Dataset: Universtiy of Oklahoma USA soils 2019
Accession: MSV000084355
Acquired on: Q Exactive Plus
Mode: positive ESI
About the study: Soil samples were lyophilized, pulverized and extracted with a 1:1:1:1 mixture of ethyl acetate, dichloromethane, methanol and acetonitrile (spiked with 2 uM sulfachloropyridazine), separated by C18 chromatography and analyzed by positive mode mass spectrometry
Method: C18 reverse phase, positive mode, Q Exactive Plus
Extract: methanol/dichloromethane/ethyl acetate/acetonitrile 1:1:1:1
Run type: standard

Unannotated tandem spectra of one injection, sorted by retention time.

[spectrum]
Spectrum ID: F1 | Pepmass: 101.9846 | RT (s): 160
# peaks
56.9655,100
70.0131,15
79.0183,49
88.0235,25

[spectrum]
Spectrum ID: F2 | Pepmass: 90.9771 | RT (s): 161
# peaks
56.9655,100
70.0130,3
79.0182,16

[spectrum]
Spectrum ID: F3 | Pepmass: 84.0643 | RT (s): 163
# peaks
56.0502,100
60.9584,11
72.0284,4

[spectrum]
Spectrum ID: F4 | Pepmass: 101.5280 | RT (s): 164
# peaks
56.9655,100
70.0131,18
79.0184,57
88.0235,18

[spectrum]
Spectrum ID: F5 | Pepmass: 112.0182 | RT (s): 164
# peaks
56.0502,3
56.9655,48
61.0402,15
68.0082,29
70.9424,13
77.0133,70
86.0185,25
89.0023,100
97.0097,4
98.0076,61

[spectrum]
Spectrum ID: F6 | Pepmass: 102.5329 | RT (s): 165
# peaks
56.9655,100
70.0132,13
79.0184,36
88.0236,21

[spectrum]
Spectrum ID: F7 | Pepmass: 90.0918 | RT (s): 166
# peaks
56.9655,100
72.0814,18
79.0185,26
88.0238,6
90.0918,6

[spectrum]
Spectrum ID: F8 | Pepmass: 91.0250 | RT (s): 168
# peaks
56.9655,100
70.0133,6
77.0133,3
79.0183,13
88.0237,4

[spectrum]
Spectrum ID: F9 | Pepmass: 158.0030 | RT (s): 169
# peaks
56.9654,4
78.9976,21
97.0080,69
106.9922,59
120.0236,3
125.0026,100
130.0079,6
148.0183,6

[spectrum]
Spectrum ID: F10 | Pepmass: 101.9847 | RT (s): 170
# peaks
56.9655,100
70.0131,14
79.0184,53
88.0235,25

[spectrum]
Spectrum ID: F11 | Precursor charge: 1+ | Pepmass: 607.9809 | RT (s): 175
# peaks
56.9656,19
74.9315,31
108.0446,15
156.0109,17
231.9947,15
340.9766,18
358.9880,100
359.9917,47
360.9861,23
607.9854,16

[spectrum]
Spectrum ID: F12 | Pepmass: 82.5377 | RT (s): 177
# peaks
55.0550,6
56.0502,5
56.9655,49
58.9616,6
62.0246,5
68.0122,4
71.0296,100
80.0349,25

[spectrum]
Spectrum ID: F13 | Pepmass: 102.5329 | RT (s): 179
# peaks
56.9655,100
70.0131,9
79.0184,46
88.0236,23

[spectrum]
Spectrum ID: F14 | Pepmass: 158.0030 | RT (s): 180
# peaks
56.9655,3
78.9975,22
97.0079,69
106.9922,59
120.0236,4
125.0026,100
130.0078,6
148.0183,7

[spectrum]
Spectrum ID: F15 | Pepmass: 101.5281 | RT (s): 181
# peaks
56.9655,100
70.0131,19
79.0183,54
88.0235,17

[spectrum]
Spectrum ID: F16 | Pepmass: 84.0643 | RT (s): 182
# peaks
56.0502,100
67.0548,3

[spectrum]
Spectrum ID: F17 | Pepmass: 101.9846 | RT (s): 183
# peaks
56.9655,100
70.0131,13
79.0184,51
88.0235,26

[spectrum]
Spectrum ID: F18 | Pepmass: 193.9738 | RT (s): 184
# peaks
58.0658,25
107.0493,18
135.0440,100

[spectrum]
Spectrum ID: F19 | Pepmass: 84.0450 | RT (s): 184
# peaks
56.0502,20
60.9584,3
72.0287,1
84.0449,100

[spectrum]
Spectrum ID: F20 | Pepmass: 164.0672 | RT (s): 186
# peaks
56.9656,4
82.0143,13
100.0247,100
116.9666,4
117.9664,11
118.0352,21
123.0404,12
139.9818,4
140.9821,15
141.0247,58

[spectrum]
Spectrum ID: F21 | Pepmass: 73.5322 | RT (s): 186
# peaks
55.0550,6
56.0503,100
57.0343,46
57.0367,6
71.0296,10

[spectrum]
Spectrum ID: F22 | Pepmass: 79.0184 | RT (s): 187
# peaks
56.8049,4
56.9655,100
59.3523,4
63.9983,18
67.5105,18
71.5615,9
76.5156,6
79.0217,21

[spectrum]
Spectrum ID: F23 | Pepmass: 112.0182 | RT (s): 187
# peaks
56.9655,51
61.0402,15
68.0081,28
70.9423,6
77.0133,91
86.0184,25
88.0047,6
89.0024,100
97.0092,4
98.0076,56

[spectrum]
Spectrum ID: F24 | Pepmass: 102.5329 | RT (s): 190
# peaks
56.9655,100
70.0131,9
79.0184,40
88.0236,19

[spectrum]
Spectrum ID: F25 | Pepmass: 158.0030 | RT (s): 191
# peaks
56.9655,4
78.9976,21
97.0079,71
106.9922,60
120.0237,5
125.0026,100
130.0080,7
148.0185,8

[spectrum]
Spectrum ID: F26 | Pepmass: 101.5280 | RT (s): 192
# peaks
56.9655,100
70.0131,19
79.0184,55
88.0236,16

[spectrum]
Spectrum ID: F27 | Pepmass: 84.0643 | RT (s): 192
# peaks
56.0502,100
60.9584,4

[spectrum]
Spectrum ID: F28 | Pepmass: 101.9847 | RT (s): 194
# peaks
56.9655,100
70.0131,13
79.0184,49
88.0236,24

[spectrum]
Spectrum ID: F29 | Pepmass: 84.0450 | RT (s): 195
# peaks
56.0502,26
60.9584,1
84.0449,100

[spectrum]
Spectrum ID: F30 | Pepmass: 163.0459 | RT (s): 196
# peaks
80.9455,31
84.9602,11
98.9559,8
105.0338,4
116.9663,46
122.0192,7
138.0342,8
139.9821,83
140.0298,100
163.0458,50

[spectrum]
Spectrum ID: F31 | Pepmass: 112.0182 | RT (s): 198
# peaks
56.9655,41
61.0404,20
68.0081,32
70.9425,7
77.0133,100
84.0814,6
86.0184,23
89.0024,69
98.0077,63
100.0294,4

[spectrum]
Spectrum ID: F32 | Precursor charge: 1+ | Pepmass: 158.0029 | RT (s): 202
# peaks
56.9655,5
78.9976,25
97.0079,71
106.9922,57
120.0235,4
125.0026,100
130.0079,7
148.0184,7

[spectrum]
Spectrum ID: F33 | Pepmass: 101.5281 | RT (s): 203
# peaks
56.9655,100
70.0131,19
79.0184,54
88.0236,16

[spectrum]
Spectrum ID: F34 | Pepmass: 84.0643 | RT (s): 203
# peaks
56.0502,100
60.9584,3

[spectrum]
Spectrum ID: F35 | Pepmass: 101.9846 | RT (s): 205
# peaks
56.9655,100
70.0131,14
79.0184,54
88.0236,23

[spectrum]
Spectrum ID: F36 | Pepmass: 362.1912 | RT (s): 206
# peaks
84.9601,7
276.9094,11
292.9043,30
294.9205,9
310.9150,29
318.9021,8
320.8991,76
338.9097,96
343.9148,8
362.1906,100

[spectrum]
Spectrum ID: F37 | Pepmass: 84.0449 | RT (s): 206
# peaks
56.0502,22
60.9584,2
67.0551,1
84.0449,100

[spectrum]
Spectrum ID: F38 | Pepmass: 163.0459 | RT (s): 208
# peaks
80.9455,23
84.9601,7
98.9557,8
105.0337,4
116.9663,41
122.0193,7
138.0341,8
139.9821,74
140.0297,100
163.0457,49

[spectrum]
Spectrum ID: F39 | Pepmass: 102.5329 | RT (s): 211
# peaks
56.9655,100
70.0131,15
79.0184,39
88.0235,17

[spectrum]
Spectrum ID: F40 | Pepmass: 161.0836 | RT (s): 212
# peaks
56.9655,24
60.9584,11
78.9504,7
84.9600,23
105.0703,4
113.9634,5
114.9710,17
120.0232,4
137.9869,28
138.0341,100

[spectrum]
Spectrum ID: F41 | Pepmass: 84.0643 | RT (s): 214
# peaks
56.0502,100

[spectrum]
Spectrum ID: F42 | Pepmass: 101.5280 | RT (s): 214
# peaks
56.9655,100
70.0131,18
79.0183,54
88.0235,16

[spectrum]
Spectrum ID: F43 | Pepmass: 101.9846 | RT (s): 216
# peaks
56.9655,100
70.0130,14
79.0184,56
88.0235,23

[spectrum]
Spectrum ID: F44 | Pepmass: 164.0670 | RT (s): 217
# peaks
82.0143,14
84.9600,4
100.0246,100
116.9662,4
117.9662,3
118.0350,26
123.0407,13
140.0298,7
140.9822,16
141.0247,48

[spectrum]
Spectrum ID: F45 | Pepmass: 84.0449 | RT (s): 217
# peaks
56.0502,21
60.9583,1
67.0547,1
84.0448,100

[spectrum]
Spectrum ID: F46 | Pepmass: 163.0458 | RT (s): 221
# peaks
80.9454,21
84.9601,9
98.9557,6
116.9663,36
122.0192,7
138.0340,8
139.9821,60
140.0297,100
163.0457,50

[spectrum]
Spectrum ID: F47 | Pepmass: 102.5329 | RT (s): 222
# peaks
56.9655,100
70.0132,10
79.0184,43
88.0235,19

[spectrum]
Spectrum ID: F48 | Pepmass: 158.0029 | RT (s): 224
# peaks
56.9654,5
78.9975,20
97.0079,72
106.9922,60
120.0234,4
125.0025,100
130.0079,10
148.0183,9
158.0029,3

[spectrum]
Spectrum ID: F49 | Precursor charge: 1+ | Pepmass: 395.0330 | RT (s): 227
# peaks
56.9649,10
231.9947,13
349.0258,15
352.0139,11
367.0375,100
369.0160,12
370.0246,18
385.0482,96
390.0533,15
395.0324,10

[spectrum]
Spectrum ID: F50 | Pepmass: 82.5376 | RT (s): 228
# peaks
55.0549,32
56.0504,30
56.9655,100
71.0297,72
80.0350,26

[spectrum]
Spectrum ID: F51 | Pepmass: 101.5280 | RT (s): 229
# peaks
56.9655,100
70.0131,18
79.0183,52
88.0235,16

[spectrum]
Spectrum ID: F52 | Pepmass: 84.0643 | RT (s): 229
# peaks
56.0502,100

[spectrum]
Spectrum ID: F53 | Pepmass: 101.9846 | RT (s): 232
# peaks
56.9655,100
70.0131,13
79.0184,53
88.0235,25

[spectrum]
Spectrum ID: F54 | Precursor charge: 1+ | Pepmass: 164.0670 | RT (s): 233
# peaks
82.0142,18
100.0246,100
118.0350,24
123.0406,12
140.0299,8
140.9821,10
141.0245,39

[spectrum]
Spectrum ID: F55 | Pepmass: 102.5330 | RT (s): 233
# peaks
56.9655,100
70.0132,12
79.0184,38
88.0235,20

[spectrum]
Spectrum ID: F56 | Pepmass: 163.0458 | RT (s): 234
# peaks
80.9455,14
84.9602,6
98.9558,6
105.0336,3
116.9663,27
122.0189,7
138.0339,8
139.9820,48
140.0297,100
163.0457,51

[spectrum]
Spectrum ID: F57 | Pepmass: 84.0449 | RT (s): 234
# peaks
56.0502,22
84.0448,100

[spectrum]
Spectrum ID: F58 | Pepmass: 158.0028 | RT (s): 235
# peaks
56.9654,6
78.9975,24
97.0079,67
106.9922,58
120.0237,7
125.0025,100
130.0078,11
148.0182,10
158.0028,3

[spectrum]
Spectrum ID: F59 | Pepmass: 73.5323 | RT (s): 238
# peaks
56.0502,100
57.0343,40
65.3078,6
70.2313,44
71.0296,8

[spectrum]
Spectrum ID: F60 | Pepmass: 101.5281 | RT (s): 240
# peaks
56.9655,100
70.0131,18
79.0183,53
88.0235,15

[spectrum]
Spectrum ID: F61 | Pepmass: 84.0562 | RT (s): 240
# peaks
56.0501,100
84.0559,97

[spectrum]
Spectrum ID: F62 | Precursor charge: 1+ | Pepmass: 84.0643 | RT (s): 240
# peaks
56.0502,100

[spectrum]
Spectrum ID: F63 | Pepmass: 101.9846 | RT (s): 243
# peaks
56.9655,100
70.0132,14
79.0184,52
88.0235,20

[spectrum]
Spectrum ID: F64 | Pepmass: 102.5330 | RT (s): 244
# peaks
56.9655,100
70.0131,13
79.0184,44
88.0236,25

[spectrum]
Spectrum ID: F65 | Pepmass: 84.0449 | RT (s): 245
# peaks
56.0502,22
84.0448,100

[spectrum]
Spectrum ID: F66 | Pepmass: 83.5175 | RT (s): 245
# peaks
56.0502,100
61.9011,11
73.0473,12

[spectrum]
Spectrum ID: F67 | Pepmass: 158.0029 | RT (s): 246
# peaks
56.9654,4
78.9975,22
97.0079,67
106.9921,56
112.0760,4
112.1123,3
120.0235,6
125.0025,100
130.0079,11
148.0184,11

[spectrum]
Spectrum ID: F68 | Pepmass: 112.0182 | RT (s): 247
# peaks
56.9655,61
61.0404,13
68.0080,38
77.0133,100
77.8913,5
83.9292,5
84.0450,6
86.0185,33
89.0023,83
98.0074,63

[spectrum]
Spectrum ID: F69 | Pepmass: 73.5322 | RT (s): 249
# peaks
50.0550,5
56.0501,100
57.0342,36
59.3286,5
61.4820,6
69.2640,6
71.5933,14

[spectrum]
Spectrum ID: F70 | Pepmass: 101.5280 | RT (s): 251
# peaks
56.9655,100
70.0131,17
79.0183,53
88.0235,15

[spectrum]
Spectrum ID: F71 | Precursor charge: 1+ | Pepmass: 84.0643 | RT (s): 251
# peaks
56.0502,100

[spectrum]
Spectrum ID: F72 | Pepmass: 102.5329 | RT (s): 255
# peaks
56.9655,100
70.0132,13
79.0184,39
88.0235,17

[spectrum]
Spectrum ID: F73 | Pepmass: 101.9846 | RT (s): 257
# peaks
56.9655,100
70.0132,13
79.0184,53
88.0236,31

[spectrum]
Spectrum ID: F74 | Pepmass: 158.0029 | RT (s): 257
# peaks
56.9655,5
78.9976,25
97.0080,69
106.9922,57
112.1121,5
120.0236,5
125.0026,100
130.0081,10
148.0185,14
158.0029,4

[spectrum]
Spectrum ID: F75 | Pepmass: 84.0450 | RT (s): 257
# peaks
56.0502,20
84.0449,100

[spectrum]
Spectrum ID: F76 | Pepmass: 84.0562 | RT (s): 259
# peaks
56.0502,100
84.0559,93

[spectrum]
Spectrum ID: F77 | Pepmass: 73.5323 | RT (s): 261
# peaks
54.8762,7
55.0550,9
56.0502,100
57.0342,35
61.2815,7
63.6636,6
64.0293,7
69.7374,6

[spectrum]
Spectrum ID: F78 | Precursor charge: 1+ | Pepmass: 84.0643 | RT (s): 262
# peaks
56.0502,100
57.0707,3
67.0551,4

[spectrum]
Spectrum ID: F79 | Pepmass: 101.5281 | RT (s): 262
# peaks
56.9655,100
70.0131,17
79.0183,53
88.0235,16

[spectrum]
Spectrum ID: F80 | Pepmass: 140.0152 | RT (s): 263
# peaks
56.9655,28
74.0970,100
116.9656,6
116.9721,7

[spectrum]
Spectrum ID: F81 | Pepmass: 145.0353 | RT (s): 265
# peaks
60.9871,5
78.9975,7
97.0079,10
104.0089,4
121.9663,3
122.0193,100
145.0352,10

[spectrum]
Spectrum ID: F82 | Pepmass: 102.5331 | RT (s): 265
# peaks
56.9655,100
70.0131,10
79.0184,48
88.0235,22

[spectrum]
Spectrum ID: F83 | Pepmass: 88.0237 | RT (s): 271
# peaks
60.0450,12
70.0656,100
71.0133,50
88.0223,10

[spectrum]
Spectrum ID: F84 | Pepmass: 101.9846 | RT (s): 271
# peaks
56.9655,100
70.0131,12
79.0184,53
88.0235,26

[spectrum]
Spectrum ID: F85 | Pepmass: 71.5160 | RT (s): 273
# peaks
55.0185,11
55.0549,100
57.0581,37
57.3597,7
60.4201,8

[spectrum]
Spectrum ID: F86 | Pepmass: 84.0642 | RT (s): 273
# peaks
56.0502,100

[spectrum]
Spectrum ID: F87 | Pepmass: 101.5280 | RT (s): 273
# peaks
56.9655,100
70.0131,16
79.0183,50
88.0235,17

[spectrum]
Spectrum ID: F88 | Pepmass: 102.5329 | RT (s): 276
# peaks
56.9655,100
70.0131,10
79.0184,43
88.0235,20

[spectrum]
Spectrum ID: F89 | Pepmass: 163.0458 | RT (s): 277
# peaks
80.9454,9
84.9602,6
105.0336,5
116.9662,15
122.0191,8
138.0341,7
139.9821,29
140.0297,100
163.0457,57

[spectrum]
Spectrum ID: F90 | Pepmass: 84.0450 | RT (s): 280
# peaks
56.0502,19
69.0578,1
73.0468,1
84.0448,100

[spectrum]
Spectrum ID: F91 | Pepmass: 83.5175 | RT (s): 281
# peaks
56.0503,100
59.9748,20
73.9168,24

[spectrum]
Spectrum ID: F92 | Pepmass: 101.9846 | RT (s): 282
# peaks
56.9655,100
70.0131,15
79.0184,53
88.0235,22

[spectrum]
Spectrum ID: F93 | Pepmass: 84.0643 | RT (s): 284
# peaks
56.0502,100

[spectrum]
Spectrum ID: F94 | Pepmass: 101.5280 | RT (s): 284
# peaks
56.9655,100
70.0131,17
79.0184,52
88.0236,16

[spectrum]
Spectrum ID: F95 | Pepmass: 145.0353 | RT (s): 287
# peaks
60.9871,5
78.9976,7
97.0079,10
104.0087,4
121.9661,4
122.0193,100
145.0351,13

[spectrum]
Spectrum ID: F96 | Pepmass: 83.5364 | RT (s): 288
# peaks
56.0502,100
59.8112,42
64.4734,41
70.1623,45
78.6990,41
79.3282,39
80.1329,41

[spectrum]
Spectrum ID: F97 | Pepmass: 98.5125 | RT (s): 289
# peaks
56.9655,100

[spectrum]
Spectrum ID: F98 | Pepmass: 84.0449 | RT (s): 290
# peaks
56.0502,22
84.0448,100

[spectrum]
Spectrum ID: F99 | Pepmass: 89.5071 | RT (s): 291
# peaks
61.0291,5
72.0450,14
72.0813,100

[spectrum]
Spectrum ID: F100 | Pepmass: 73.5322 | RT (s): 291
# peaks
56.0502,100
57.0342,47
